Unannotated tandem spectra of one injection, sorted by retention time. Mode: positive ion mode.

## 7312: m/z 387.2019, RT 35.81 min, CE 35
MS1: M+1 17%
299.137|1000  285.142|513  196.964|485  127.120|354  266.943|165  369.273|124  211.112|88  215.079|53  280.965|45  131.036|43

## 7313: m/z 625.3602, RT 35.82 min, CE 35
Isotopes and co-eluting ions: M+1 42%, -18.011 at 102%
607.277|1000  413.233|619  593.267|142  395.225|132  381.221|118  608.326|100  415.277|61  448.315|45  450.327|37  414.226|33  195.037|32  502.187|24  463.386|21

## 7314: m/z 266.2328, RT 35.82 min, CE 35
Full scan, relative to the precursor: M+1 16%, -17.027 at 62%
238.049|1000  202.092|494  249.039|356  166.972|67  174.056|48  151.091|48  165.996|46  239.165|41  223.131|41  203.143|31  175.088|25  138.046|25

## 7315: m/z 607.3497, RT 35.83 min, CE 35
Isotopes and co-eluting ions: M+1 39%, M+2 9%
395.272|1000  589.369|245  571.242|157  463.328|129  396.383|105  267.231|93  529.347|82  339.235|79  363.253|69  553.244|64  269.231|61  377.297|56  479.385|45  511.302|38

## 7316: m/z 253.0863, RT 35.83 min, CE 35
151.123|1000  225.238|166  238.121|140  129.101|108  197.230|97  207.071|68  208.234|67  235.154|65  239.134|61  152.156|52  179.084|48  167.135|42  157.182|40  109.071|35

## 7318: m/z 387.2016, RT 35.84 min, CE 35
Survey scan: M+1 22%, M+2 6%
299.075|1000  285.094|530  197.001|473  127.025|375  369.086|231  266.925|95  211.040|80  131.165|63  281.093|62  215.186|61  311.358|51  351.104|22  295.186|21

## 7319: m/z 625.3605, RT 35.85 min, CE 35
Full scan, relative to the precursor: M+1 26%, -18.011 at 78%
607.269|1000  413.227|603  395.172|181  608.269|164  593.280|147  381.156|124  415.260|101  195.060|48  448.406|31  414.175|29  231.176|22

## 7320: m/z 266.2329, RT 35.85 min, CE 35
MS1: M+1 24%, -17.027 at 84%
237.995|1000  201.995|578  249.066|425  166.106|96  167.048|71  151.115|63  174.111|44  223.003|36  239.033|33  174.980|28  203.118|27  222.239|24  194.894|23  143.141|23

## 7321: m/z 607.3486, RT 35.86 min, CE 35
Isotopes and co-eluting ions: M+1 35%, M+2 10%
395.211|1000  589.347|255  571.304|146  396.208|146  463.323|135  339.249|107  267.303|88  529.324|82  269.186|75  553.250|71  363.320|52  377.189|48  285.210|41  195.197|41

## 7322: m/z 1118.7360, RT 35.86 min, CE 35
956.359|1000  604.931|909  989.060|773  917.547|542  1100.735|334  764.840|165

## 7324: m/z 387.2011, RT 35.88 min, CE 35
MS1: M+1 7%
299.103|1000  197.070|512  285.098|426  127.149|367  369.122|177  266.958|89  131.027|70  311.367|57  215.114|46  210.908|44  295.307|29  266.301|23  351.240|21  346.096|21

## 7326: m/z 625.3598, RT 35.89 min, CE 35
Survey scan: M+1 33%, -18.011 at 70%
607.240|1000  413.380|729  395.321|168  593.364|152  381.238|134  608.365|93  412.761|58  415.349|57  195.165|34  450.374|32  448.333|30  231.223|21

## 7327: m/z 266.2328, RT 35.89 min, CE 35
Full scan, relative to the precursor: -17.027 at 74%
238.043|1000  201.959|538  249.157|418  166.097|139  151.037|99  167.104|83  174.019|59  223.120|52  248.138|48  138.048|37  195.004|31  239.092|22

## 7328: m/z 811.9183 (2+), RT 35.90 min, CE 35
737.154|1000  680.924|324  737.925|195  680.158|171  788.940|167  1166.547|130  667.091|99  794.138|93  723.198|82  1165.611|78  666.307|70  1223.530|57  1067.472|52  802.466|46

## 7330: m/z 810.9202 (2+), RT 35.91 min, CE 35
736.552|1000  680.063|583  1164.480|167  788.010|165  666.151|129  722.634|128  1165.566|125  737.454|79  793.094|79  727.768|69  1221.654|61  1065.417|60  680.889|53  801.637|53

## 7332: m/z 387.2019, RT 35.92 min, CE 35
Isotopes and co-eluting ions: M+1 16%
299.113|1000  197.064|448  285.174|436  127.097|382  369.221|247  266.889|106  211.070|82  331.141|58  281.023|57  131.162|49  311.325|42  215.084|37  295.304|30  351.428|27

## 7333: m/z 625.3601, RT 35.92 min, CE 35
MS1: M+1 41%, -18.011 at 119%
607.258|1000  413.202|794  381.279|195  395.291|187  608.303|145  593.263|130  450.099|62  415.327|57  414.333|56  396.222|36  463.230|30  448.332|30  435.938|28  290.254|23

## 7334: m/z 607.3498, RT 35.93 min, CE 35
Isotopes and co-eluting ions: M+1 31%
395.275|1000  589.389|162  571.212|114  463.317|111  396.360|101  267.159|80  339.204|79  363.193|72  553.310|51  529.380|50  377.226|48  269.152|46  321.198|35  511.339|30

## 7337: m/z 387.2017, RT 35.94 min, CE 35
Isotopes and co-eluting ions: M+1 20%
299.192|1000  285.126|602  196.995|374  127.072|350  369.104|207  331.156|197  266.954|115  131.163|69  215.145|65  211.153|41  281.092|32  351.364|31  341.255|27

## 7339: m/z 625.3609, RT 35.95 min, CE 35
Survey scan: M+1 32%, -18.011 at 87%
607.224|1000  413.240|660  381.215|186  608.362|134  593.239|128  395.339|105  415.222|61  414.359|48  195.137|47  450.289|39  448.153|24  463.450|22  396.248|20

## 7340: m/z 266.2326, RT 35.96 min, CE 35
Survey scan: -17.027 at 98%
238.020|1000  202.011|544  249.151|446  166.142|100  174.040|77  167.112|64  223.196|33  248.011|30  138.116|24

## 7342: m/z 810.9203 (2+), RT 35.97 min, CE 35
736.554|1000  679.999|571  722.730|195  788.053|177  1164.466|161  1165.556|116  737.385|103  665.757|84  793.102|81  1221.450|71  1065.416|69  680.905|66  728.039|64  666.477|61

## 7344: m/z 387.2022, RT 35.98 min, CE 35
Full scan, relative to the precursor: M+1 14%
299.118|1000  285.130|504  197.113|485  331.179|333  127.101|304  369.179|109  266.961|97  281.121|81  211.079|57  215.002|46  378.313|38  131.075|31  323.249|24  341.243|23

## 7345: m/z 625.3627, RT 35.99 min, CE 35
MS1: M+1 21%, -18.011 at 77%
607.308|1000  413.217|669  395.145|172  381.265|159  608.304|148  593.342|122  415.264|93  414.327|57  450.320|30

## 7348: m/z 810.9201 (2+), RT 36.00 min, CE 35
736.275|1000  736.982|962  680.418|505  679.817|500  666.008|319  788.007|319  1164.488|276  1065.378|176  1165.594|173  793.084|140  722.337|136  1221.422|126  727.716|114  723.061|109

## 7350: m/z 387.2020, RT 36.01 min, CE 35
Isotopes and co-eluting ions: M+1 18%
299.187|1000  331.145|512  197.063|511  285.142|385  127.129|254  369.198|125  266.940|107  211.005|91  280.884|61  215.030|48  130.963|47  368.170|42  341.407|23

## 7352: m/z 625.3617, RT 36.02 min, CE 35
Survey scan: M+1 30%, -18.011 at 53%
607.286|1000  413.240|614  395.266|211  381.239|196  608.445|194  415.231|107  593.249|107  231.037|35  450.316|34  195.059|33  396.140|28  414.241|24  363.433|21

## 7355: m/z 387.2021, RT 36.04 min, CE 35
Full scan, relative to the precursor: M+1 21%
299.188|1000  331.242|677  285.193|560  197.038|464  127.126|437  266.906|117  131.075|84  368.807|82  211.176|74  214.885|44  280.887|43

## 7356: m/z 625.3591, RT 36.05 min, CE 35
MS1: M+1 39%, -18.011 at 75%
607.255|1000  413.295|673  381.297|130  593.312|126  395.301|103  608.355|88  415.242|71  448.384|30  450.228|29  549.912|27  414.227|27  349.401|26  195.090|22  396.234|21

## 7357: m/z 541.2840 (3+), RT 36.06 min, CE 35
736.516|1000  491.358|120  509.733|74  525.687|43  679.795|27  497.751|25  680.404|24  475.967|20

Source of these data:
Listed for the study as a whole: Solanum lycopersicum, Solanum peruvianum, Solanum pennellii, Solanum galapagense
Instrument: LTQ-FT (Thermo Fisher Scientific)
Sample: cultivar: LA0716; tissue: fruit; organism: Solanum pennellii
Title: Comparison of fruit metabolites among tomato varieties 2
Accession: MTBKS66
